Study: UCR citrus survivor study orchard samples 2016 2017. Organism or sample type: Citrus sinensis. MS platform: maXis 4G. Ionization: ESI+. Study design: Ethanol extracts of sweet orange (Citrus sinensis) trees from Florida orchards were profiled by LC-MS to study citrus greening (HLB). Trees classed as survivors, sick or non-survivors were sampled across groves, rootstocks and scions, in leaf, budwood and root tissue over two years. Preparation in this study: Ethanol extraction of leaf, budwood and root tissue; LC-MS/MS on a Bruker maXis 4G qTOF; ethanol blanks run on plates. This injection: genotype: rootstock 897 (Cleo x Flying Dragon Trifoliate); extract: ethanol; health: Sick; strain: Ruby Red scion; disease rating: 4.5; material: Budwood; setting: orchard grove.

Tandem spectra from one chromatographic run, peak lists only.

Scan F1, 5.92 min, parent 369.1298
369.134 100
367.331 15
367.245 14
367.183 14
349.232 27
331.047 11
323.126 13
275.205 14
202.954 13
190.961 14

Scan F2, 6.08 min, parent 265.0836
265.083 100
254.092 12
243.092 13
236.073 14
229.997 13
216.993 12
212.929 12
203.034 15
132.056 17
117.963 11

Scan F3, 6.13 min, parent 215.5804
214.061 13
211.081 11
204.070 20
195.070 100
193.058 23
186.062 31
170.040 82
163.039 13
161.036 98
81.069 14

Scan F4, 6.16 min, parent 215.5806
204.074 83
199.076 9
195.067 100
186.060 32
170.041 67
165.044 10
161.034 34
129.022 8
81.069 19
79.054 12

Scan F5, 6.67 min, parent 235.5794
224.070 100
222.077 19
216.058 18
215.066 99
206.060 43
205.136 15
202.035 22
199.046 20
190.037 32
148.010 18

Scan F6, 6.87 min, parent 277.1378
277.139 100
217.041 4
213.923 4
209.030 4
204.022 3
191.029 4
170.960 4
167.019 5
156.036 15
149.012 5

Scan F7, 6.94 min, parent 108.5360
100.033 38
96.009 100
87.004 32
85.994 15
77.999 25

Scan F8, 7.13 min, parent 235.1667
228.953 96
210.858 49
202.132 80
194.962 71
193.943 100
179.106 96
136.013 73
130.967 51
123.039 53
99.989 60

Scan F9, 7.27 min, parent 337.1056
337.103 100
335.195 5
308.908 9
299.898 7
293.170 5
292.976 6
277.137 5
276.867 5
144.005 5
140.066 4

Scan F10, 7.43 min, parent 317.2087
317.204 100
301.084 9
299.915 8
292.903 8
232.930 10
232.090 11
215.902 9
214.927 9
149.062 42
137.040 8

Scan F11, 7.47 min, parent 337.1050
337.104 100
335.259 33
323.699 15
313.905 13
296.909 17
294.912 13
227.122 38
165.095 22
121.098 15
112.040 12

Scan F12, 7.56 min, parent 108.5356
98.511 100
97.027 13
96.009 11
90.527 13
87.002 20
